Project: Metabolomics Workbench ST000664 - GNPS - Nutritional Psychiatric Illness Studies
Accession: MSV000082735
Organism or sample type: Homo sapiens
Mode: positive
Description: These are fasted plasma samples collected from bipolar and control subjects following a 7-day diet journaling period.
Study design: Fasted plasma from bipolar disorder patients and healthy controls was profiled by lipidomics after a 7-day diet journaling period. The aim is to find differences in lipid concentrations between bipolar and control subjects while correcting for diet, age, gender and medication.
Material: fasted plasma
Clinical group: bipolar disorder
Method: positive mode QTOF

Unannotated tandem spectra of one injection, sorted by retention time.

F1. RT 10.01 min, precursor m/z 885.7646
<mass_to_charge>59.0632 882.8148 882.9016 885.7546</mass_to_charge>
<i>0.29 0.01 0.02 1.00</i>

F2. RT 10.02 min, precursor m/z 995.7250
<mass_to_charge>195.0364 311.2414 339.2844 385.2808 647.4900 648.5046 649.5238 650.5207 674.5361 695.4980 696.5133 758.5751 759.5559 801.6913 849.6689 849.7005 850.6783 850.7105 875.7124 978.7426 978.7773 978.8177</mass_to_charge>
<i>0.83 0.07 0.05 0.05 0.05 0.08 0.62 1.00 0.07 0.05 0.10 0.04 0.12 0.05 0.05 0.06 0.05 0.05 0.16 0.14 0.09 0.05</i>

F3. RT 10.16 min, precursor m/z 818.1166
<mass_to_charge>184.0741 185.0851 518.5214 519.4418 520.5434 521.4641 523.4740 523.4853 545.4484 545.4633 547.4709 551.4996 573.4934 575.5057 577.5148 759.5637 759.5788 760.5786 782.7107 799.6704 799.6948 800.7753</mass_to_charge>
<i>0.56 0.13 0.29 0.50 0.48 0.35 0.13 0.16 0.28 0.30 0.30 0.18 0.56 0.22 0.30 0.23 0.13 0.82 0.23 0.63 0.21 1.00</i>

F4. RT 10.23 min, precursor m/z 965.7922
<mass_to_charge>59.0630 111.0928 165.0928 429.3734 430.3818 445.3674 446.3771 487.4263 488.4347 503.4216 504.4298 601.5179 880.7371 962.6951 965.8005</mass_to_charge>
<i>0.07 0.01 0.01 0.51 0.24 0.15 0.01 0.01 0.31 0.05 0.04 0.01 0.01 0.01 1.00</i>

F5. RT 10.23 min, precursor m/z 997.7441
<mass_to_charge>116.9672 143.1170 195.0357 429.3629 599.5120 601.5236 631.4704 649.5183 650.5308 651.5408 652.5380 655.4609 847.7504 877.7179 877.7521 895.7279 895.7703 980.6918 980.7742 994.5573 994.6196 997.7569</mass_to_charge>
<i>0.05 0.03 0.96 0.07 0.03 0.03 0.03 0.07 0.06 0.11 0.09 0.06 0.04 0.09 0.03 0.03 0.06 0.03 0.03 0.02 0.02 1.00</i>

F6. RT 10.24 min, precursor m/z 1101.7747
<mass_to_charge>116.9678 134.9801 165.0932 184.0737 195.0371 196.0394 428.0217 429.3741 430.3784 445.3693 621.3848 623.4024 624.0198 624.4149 639.3725 639.3991 877.7117 877.7427 896.7805 1041.6907 1101.7751</mass_to_charge>
<i>0.04 0.01 0.01 0.03 1.00 0.05 0.02 0.54 0.19 0.07 0.06 0.43 0.01 0.14 0.01 0.02 0.01 0.01 0.01 0.01 0.93</i>

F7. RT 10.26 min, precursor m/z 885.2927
<mass_to_charge>563.5037 564.5106 579.8239 580.8300 581.8353 582.8402 585.4847 587.5009 588.5073 589.5231 590.5210 599.5015 600.5070 611.4992 612.8888 613.8946 851.7097 866.8297 867.7440 867.8307 868.7474 885.2881</mass_to_charge>
<i>0.10 0.04 0.03 0.40 0.22 0.03 0.03 0.06 0.03 0.04 0.02 0.05 0.03 0.02 0.22 0.12 0.03 0.08 0.03 0.05 0.04 1.00</i>

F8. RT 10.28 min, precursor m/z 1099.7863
<mass_to_charge>116.9680 134.9775 195.0368 877.7031 877.7307 903.7354 903.7659 904.7381 905.7436 916.8201 916.8742 929.7671 1040.8787 1064.7479 1099.7878</mass_to_charge>
<i>0.05 0.01 0.79 0.01 0.03 0.03 0.02 0.12 0.70 0.01 0.02 0.02 0.01 0.02 1.00</i>

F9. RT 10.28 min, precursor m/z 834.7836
<mass_to_charge>225.2217 239.2381 263.2378 265.2544 299.2589 313.2749 521.4554 535.4720 537.4882 547.4713 549.4879 551.5057 561.4876 563.5034 575.5032 577.5159 589.5186 591.5338 603.5362 799.7122 817.7247 832.0762</mass_to_charge>
<i>0.01 0.01 0.03 0.01 0.02 0.02 0.01 0.75 0.86 0.13 0.33 0.01 0.92 0.51 1.00 0.10 0.25 0.03 0.07 0.02 0.06 0.02</i>

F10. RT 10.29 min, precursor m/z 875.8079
<mass_to_charge>59.0629 261.2218 262.2247 263.2350 264.2405 573.4856 574.4901 575.4959 576.5037 577.5100 578.5143 579.5248 580.5279 599.5009 600.5059 601.5103 602.5140 603.5260 604.5275 840.7413 858.7535 872.9638</mass_to_charge>
<i>0.04 0.03 0.03 0.04 0.03 0.04 0.20 0.46 0.78 1.00 0.89 0.26 0.19 0.06 0.35 0.71 0.71 0.21 0.20 0.09 0.71 0.04</i>

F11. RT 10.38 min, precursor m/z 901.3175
<mass_to_charge>576.4978 577.5135 578.5212 579.5254 580.5264 596.8575 597.8618 599.4999 600.5110 601.5109 602.5217 603.5278 604.5337 605.5369 612.8851 613.8918 626.5246 627.5253 628.5308 883.7691 884.7654 901.3211</mass_to_charge>
<i>0.05 0.25 0.41 0.56 0.11 0.41 0.22 0.06 0.22 0.39 0.26 0.26 0.12 0.10 0.20 0.13 0.13 0.20 0.08 0.23 0.14 1.00</i>

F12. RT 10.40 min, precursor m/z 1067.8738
<mass_to_charge>184.0752 195.0355 237.0829 637.4955 638.5018 827.7126 853.7308 879.7260 879.7455 903.7393 1050.7139 1067.8622</mass_to_charge>
<i>0.01 0.10 0.73 0.05 1.00 0.01 0.01 0.01 0.01 0.04 0.02 0.79</i>

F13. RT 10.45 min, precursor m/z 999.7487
<mass_to_charge>100.1124 101.1120 116.9696 142.1218 143.1170 195.0364 575.5134 577.5256 578.5299 601.5296 841.7382 879.7255 879.7660 905.7617 930.7548 930.7895 939.7461 939.7839 982.7246 982.7503 982.7964 999.7564</mass_to_charge>
<i>0.27 0.03 0.03 0.03 0.05 0.84 0.05 0.03 0.05 0.12 0.06 0.11 0.03 0.06 0.12 0.07 0.24 0.07 0.08 0.03 0.05 1.00</i>

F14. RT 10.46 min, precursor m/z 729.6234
<mass_to_charge>59.0632 184.0794 712.5004 729.6288</mass_to_charge>
<i>0.26 0.04 0.02 1.00</i>

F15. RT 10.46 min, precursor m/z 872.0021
<mass_to_charge>184.0721 269.2327 551.5057 571.4832 572.5810 573.4850 574.4797 574.5874 575.5066 576.4807 577.5259 598.4833 599.5045 600.5144 600.6251 601.5005 601.5126 603.5306 614.6243 813.7172 854.7389 854.8194</mass_to_charge>
<i>0.15 0.07 0.38 0.23 0.45 0.18 0.25 0.37 0.61 0.07 0.42 0.20 1.00 0.14 0.14 0.17 0.10 0.20 0.14 0.12 0.32 0.53</i>

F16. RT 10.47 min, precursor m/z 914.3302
<mass_to_charge>601.5172 603.5332 608.8613 609.8663 610.8732 611.8787 612.8852 613.8912 614.8942 911.3810 914.3249</mass_to_charge>
<i>0.01 0.01 0.07 0.59 0.65 0.53 0.32 0.14 0.02 0.02 1.00</i>

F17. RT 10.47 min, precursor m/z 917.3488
<mass_to_charge>610.8932 611.8792 612.8835 613.8901 614.8967 615.8964 914.3954 917.3419</mass_to_charge>
<i>0.04 0.25 1.00 0.76 0.16 0.01 0.04 0.81</i>

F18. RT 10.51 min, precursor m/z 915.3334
<mass_to_charge>59.0628 609.8691 610.8742 611.8806 612.8867 613.8927 614.8965 912.3961 915.3334</mass_to_charge>
<i>0.02 0.08 0.64 0.67 0.46 0.18 0.02 0.01 1.00</i>

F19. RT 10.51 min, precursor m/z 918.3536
<mass_to_charge>611.9034 612.8873 613.8920 614.9004 615.8963 915.3983 918.3519</mass_to_charge>
<i>0.05 0.31 1.00 0.31 0.03 0.03 0.76</i>

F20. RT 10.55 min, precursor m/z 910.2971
<mass_to_charge>563.5054 577.5021 601.5003 603.5157 604.8375 605.8434 606.8499 607.8549 608.8615 609.8685 610.8757 611.8786 612.8635 612.8892 623.5002 625.5178 905.7601 907.4338 910.2980</mass_to_charge>
<i>0.01 0.01 0.01 0.01 0.02 0.12 0.16 0.14 0.13 0.10 0.08 0.06 0.01 0.05 0.02 0.02 0.17 0.01 1.00</i>

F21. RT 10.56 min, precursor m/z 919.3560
<mass_to_charge>612.8901 613.8922 614.8961 615.8979 916.4105 919.3545</mass_to_charge>
<i>0.04 0.48 0.78 0.06 0.01 1.00</i>

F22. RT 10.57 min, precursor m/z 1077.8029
<mass_to_charge>116.9666 184.0739 195.0363 882.7668 883.7667 1077.8037</mass_to_charge>
<i>0.04 0.02 0.95 0.02 0.07 1.00</i>

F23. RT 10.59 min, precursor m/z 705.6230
<mass_to_charge>59.0625 147.1192 149.1337 161.1345 163.1500 175.1507 184.0748 201.1691 203.1791 229.1978 233.2268 243.2067 247.2461 259.2427 261.2609 273.2538 285.2544 287.2579 287.2685 299.2751 313.2923 369.3518</mass_to_charge>
<i>0.58 0.09 0.06 0.05 0.05 0.05 0.06 0.06 0.06 0.08 0.11 0.11 0.15 0.08 0.05 0.07 0.06 0.06 0.21 0.12 0.05 1.00</i>

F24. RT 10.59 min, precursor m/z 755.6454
<mass_to_charge>59.0629 369.3488 484.3799 695.5666 696.5796 738.6435 755.6443</mass_to_charge>
<i>0.23 0.05 0.01 0.05 0.23 0.02 1.00</i>

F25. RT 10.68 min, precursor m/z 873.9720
<mass_to_charge>252.2680 573.4813 574.4880 574.5941 575.5020 576.5029 576.5233 576.6110 577.5142 578.5305 592.5944 599.5148 600.5062 600.6083 601.5217 602.5141 603.5321 855.7633 856.7464 856.7744 856.8464 856.8761</mass_to_charge>
<i>0.18 0.09 0.31 1.00 0.62 0.29 0.10 0.08 0.10 0.18 0.07 0.09 0.52 0.06 0.26 0.13 0.07 0.07 0.22 0.08 0.24 0.22</i>

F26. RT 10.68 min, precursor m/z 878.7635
<mass_to_charge>265.2537 266.2567 549.4888 575.5034 576.5078 577.5190 578.5231 579.5258 580.5384 581.5411 603.5363 604.5396 605.5427 606.5551 607.5591 843.7747 861.7835 875.9716</mass_to_charge>
<i>0.03 0.02 0.02 0.02 0.07 0.48 1.00 0.99 0.07 0.07 0.23 0.73 0.81 0.02 0.03 0.01 0.09 0.05</i>

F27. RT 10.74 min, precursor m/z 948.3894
<mass_to_charge>88.0756 238.9989 369.3583 605.5492 610.8659 611.8752 612.8849 613.8870 641.8409 642.9355 643.9343 644.9420 644.9772 645.9003 645.9381 645.9666 646.9786 931.7566 945.3592 948.3971</mass_to_charge>
<i>0.01 0.01 0.01 0.01 0.02 0.12 0.15 0.06 0.01 0.03 0.21 0.20 0.02 0.01 0.03 0.01 0.01 0.01 0.01 1.00</i>

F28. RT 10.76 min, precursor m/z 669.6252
<mass_to_charge>135.1176 136.1205 147.1187 148.1211 149.1307 161.1328 162.1376 175.1481 176.1511 234.2304 243.2099 244.2146 245.2199 258.2296 259.2394 260.2469 288.2758 369.3524 370.3562 371.3598 372.3635 669.6296</mass_to_charge>
<i>0.02 0.01 0.02 0.02 0.02 0.02 0.02 0.01 0.01 0.01 0.01 0.02 0.02 0.02 0.02 0.01 0.01 0.23 0.84 1.00 0.46 0.56</i>

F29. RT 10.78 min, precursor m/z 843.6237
<mass_to_charge>116.9685 195.0366 785.5908 843.6190</mass_to_charge>
<i>0.04 1.00 0.03 0.21</i>

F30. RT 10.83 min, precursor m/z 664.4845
<mass_to_charge>135.1138 149.1322 161.1309 195.0354 215.1753 247.2381 259.2442 367.3337 369.3541 399.2424 496.2650 552.3344 608.3787 608.3987 629.5339 629.5511 647.5379 647.5637</mass_to_charge>
<i>0.03 0.03 0.04 0.03 0.01 0.02 0.02 0.08 1.00 0.02 0.07 0.04 0.03 0.12 0.05 0.01 0.03 0.05</i>

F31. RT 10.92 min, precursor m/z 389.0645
<mass_to_charge>116.9682 134.9790 152.9894 195.0368 329.0085 371.0542 389.0691</mass_to_charge>
<i>0.28 0.04 0.02 1.00 0.02 0.23 0.08</i>

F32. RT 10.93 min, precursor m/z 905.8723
<mass_to_charge>265.2532 576.5082 577.5186 578.5236 603.5355 604.5394 605.5514 606.5545 607.5632 608.5695 631.5654 632.5692 888.8030 902.9306</mass_to_charge>
<i>0.02 0.01 0.05 0.10 0.34 0.65 0.54 1.00 0.03 0.07 0.05 0.12 0.06 0.02</i>

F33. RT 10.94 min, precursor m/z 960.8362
<mass_to_charge>175.0776 415.3566 441.3709 487.3745 487.3932 589.4634 645.5334 660.5958 673.5200 693.6653 737.6465 887.7454 925.7933 942.9492 943.8115 960.8367</mass_to_charge>
<i>0.02 0.05 0.05 0.02 0.01 0.01 0.11 0.01 0.17 0.02 0.81 0.02 0.04 0.01 0.60 1.00</i>

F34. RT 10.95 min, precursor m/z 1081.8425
<mass_to_charge>116.9704 124.9987 184.0741 195.0361 369.3486 370.3587 371.3579 429.3727 749.5795 797.6606 909.8244 986.7574 1021.8578 1081.8391</mass_to_charge>
<i>0.04 0.01 0.15 0.78 0.01 0.03 0.02 0.02 0.06 0.02 0.02 0.05 0.01 1.00</i>

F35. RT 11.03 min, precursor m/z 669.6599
<mass_to_charge>135.1170 147.1167 149.1322 161.1324 175.1482 233.2267 243.2109 244.2141 257.2267 259.2422 287.2733 369.3518 370.3556</mass_to_charge>
<i>0.02 0.02 0.01 0.03 0.01 0.01 0.02 0.01 0.01 0.01 0.01 0.69 1.00</i>

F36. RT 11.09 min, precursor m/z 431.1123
<mass_to_charge>116.9681 134.9790 152.9887 195.0360 237.0838 431.1122</mass_to_charge>
<i>0.17 0.03 0.01 0.74 1.00 0.08</i>

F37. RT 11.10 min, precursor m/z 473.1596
<mass_to_charge>116.9672 134.9783 195.0360 237.0829 279.0931 390.9617 473.1541</mass_to_charge>
<i>0.13 0.03 0.74 1.00 0.10 0.01 0.15</i>

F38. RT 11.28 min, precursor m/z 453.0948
<mass_to_charge>187.0353 217.0169 217.1068 259.0647 453.0912</mass_to_charge>
<i>0.01 0.36 0.02 1.00 0.32</i>

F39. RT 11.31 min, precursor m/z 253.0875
<mass_to_charge>59.0626 88.9366 114.9512 116.9684 134.9785 152.9892 195.0361 253.0880</mass_to_charge>
<i>0.42 0.03 0.02 0.68 0.05 0.02 1.00 0.13</i>

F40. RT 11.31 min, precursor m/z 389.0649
<mass_to_charge>116.9683 134.9778 152.9881 195.0364 329.0090 371.0540 389.0656</mass_to_charge>
<i>0.25 0.04 0.03 1.00 0.01 0.21 0.08</i>

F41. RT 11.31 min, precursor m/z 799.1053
<mass_to_charge>217.0174 393.0357 393.0524 411.0468 587.0601 587.0724 605.0739 799.1024</mass_to_charge>
<i>0.56 0.02 0.01 1.00 0.04 0.02 0.40 0.24</i>

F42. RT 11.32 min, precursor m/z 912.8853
<mass_to_charge>268.2687 582.5480 607.5593 608.5685 609.5685 610.5732 611.5754 638.6122 854.7100 912.8732</mass_to_charge>
<i>0.01 0.01 0.03 0.10 0.33 0.45 0.24 0.01 0.01 1.00</i>

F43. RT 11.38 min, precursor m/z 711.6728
<mass_to_charge>59.0627 369.3488 370.3538 711.6730</mass_to_charge>
<i>0.42 0.03 0.02 1.00</i>

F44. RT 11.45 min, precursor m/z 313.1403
<mass_to_charge>59.0628 62.9844 65.0399 91.0550 105.0297 121.0273 144.9837 149.0236 187.0297 201.1272 205.0856 217.0171 222.1224 226.9881 231.0556 239.0713 255.1652 269.0378 278.2232 295.2296 296.1977 296.2334</mass_to_charge>
<i>0.06 0.03 0.02 0.81 0.11 0.02 0.03 1.00 0.03 0.01 0.27 0.01 0.02 0.09 0.02 0.04 0.01 0.12 0.02 0.02 0.08 0.02</i>

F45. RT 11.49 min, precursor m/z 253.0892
<mass_to_charge>59.0627 88.9369 114.9527 116.9681 134.9783 152.9881 193.0033 195.0361 253.0892</mass_to_charge>
<i>0.44 0.02 0.03 0.70 0.05 0.03 0.01 1.00 0.12</i>

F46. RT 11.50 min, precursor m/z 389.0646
<mass_to_charge>116.9681 134.9790 152.9895 195.0361 329.0072 371.0543 389.0659</mass_to_charge>
<i>0.25 0.04 0.02 1.00 0.01 0.20 0.07</i>

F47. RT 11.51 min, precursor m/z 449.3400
<mass_to_charge>59.0627 116.9653 195.0354 196.0410 238.9994 254.0974 255.0016 255.1041 255.1191 255.2000 284.9835 285.0742 318.9861 321.0081 368.3442 372.0672 386.3376 388.9611 388.9929 389.1095 408.3423 449.3375</mass_to_charge>
<i>0.90 0.02 0.13 0.02 0.05 0.02 0.02 0.04 0.05 0.03 0.03 0.02 0.05 0.03 0.02 0.04 0.03 0.02 0.04 0.02 0.02 1.00</i>

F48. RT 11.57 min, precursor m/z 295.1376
<mass_to_charge>59.0619 114.9519 116.9680 134.9783 152.9883 195.0359 196.0381 237.0831 295.1360</mass_to_charge>
<i>0.01 0.01 0.49 0.06 0.02 0.90 0.01 1.00 0.04</i>

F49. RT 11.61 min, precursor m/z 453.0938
<mass_to_charge>217.0178 259.0649 453.0937</mass_to_charge>
<i>0.34 1.00 0.30</i>

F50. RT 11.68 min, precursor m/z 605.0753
<mass_to_charge>217.0179 217.1094 393.0326 411.0468 479.0342 605.0714</mass_to_charge>
<i>1.00 0.01 0.02 0.88 0.01 0.12</i>

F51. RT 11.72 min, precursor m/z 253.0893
<mass_to_charge>59.0628 88.9374 114.9523 116.9681 134.9783 152.9890 195.0362 253.0893</mass_to_charge>
<i>0.44 0.02 0.02 0.69 0.06 0.03 1.00 0.12</i>

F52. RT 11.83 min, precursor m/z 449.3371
<mass_to_charge>59.0624 195.0337 196.0430 217.0172 238.9997 253.0889 254.0924 254.9773 255.0884 255.1190 255.1890 362.8976 371.9726 386.3539 387.0905 388.9250 388.9598 405.0126 414.2500 431.9035 432.3928 449.3421</mass_to_charge>
<i>0.84 0.09 0.04 0.04 0.08 0.02 0.03 0.03 0.03 0.03 0.04 0.03 0.02 0.03 0.03 0.02 0.03 0.03 0.03 0.03 0.02 1.00</i>

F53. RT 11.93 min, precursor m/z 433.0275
<mass_to_charge>104.9924 116.9689 186.9951 195.0357 196.0394 197.0399 217.0181 237.0840 238.0868 239.0002 239.0885 262.9828 263.0509 268.9988 303.0127 314.9862 345.0554 347.9573 372.9464 373.0018 416.2594 433.0289</mass_to_charge>
<i>0.02 0.03 0.04 0.13 0.04 0.03 0.13 0.04 0.04 1.00 0.09 0.03 0.02 0.07 0.01 0.04 0.03 0.02 0.01 0.02 0.01 0.38</i>

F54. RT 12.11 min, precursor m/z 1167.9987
<mass_to_charge>369.3498 427.3564 429.3726 430.3824 445.3680 485.4115 487.4268 503.4214 721.6199 1091.9321 1109.9523 1167.9966</mass_to_charge>
<i>0.02 0.01 1.00 0.02 0.39 0.01 0.01 0.06 0.01 0.01 0.02 1.00</i>

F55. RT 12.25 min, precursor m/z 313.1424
<mass_to_charge>59.0623 62.9843 65.0405 91.0552 104.9928 105.0289 121.0293 144.9835 149.0234 187.0302 194.1304 205.0865 217.0210 222.1166 226.9877 231.0957 239.0724 252.9959 269.0348 296.1918 313.1436</mass_to_charge>
<i>0.06 0.04 0.02 0.84 0.02 0.13 0.03 0.02 1.00 0.06 0.02 0.26 0.02 0.02 0.14 0.01 0.04 0.01 0.19 0.06 0.42</i>

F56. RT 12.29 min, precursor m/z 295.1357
<mass_to_charge>59.0628 114.9524 116.9683 134.9785 152.9892 195.0364 237.0836 295.1358</mass_to_charge>
<i>0.02 0.01 0.50 0.06 0.02 0.93 1.00 0.04</i>

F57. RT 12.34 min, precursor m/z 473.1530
<mass_to_charge>116.9685 134.9776 152.9893 195.0362 217.0191 237.0832 279.0934 390.9697 412.9932 413.2628</mass_to_charge>
<i>0.13 0.03 0.01 0.77 0.01 1.00 0.11 0.02 0.01 0.03</i>

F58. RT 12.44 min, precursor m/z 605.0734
<mass_to_charge>217.0182 393.0410 411.0475 605.0779</mass_to_charge>
<i>1.00 0.02 0.91 0.12</i>

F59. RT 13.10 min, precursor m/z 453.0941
<mass_to_charge>217.0183 259.0658 453.0951</mass_to_charge>
<i>0.31 1.00 0.31</i>

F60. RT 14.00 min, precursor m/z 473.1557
<mass_to_charge>116.9683 134.9782 195.0363 217.0178 237.0835 279.0939 390.9733 412.9665 413.2679 473.1586</mass_to_charge>
<i>0.15 0.03 0.78 0.01 1.00 0.11 0.02 0.02 0.04 0.21</i>
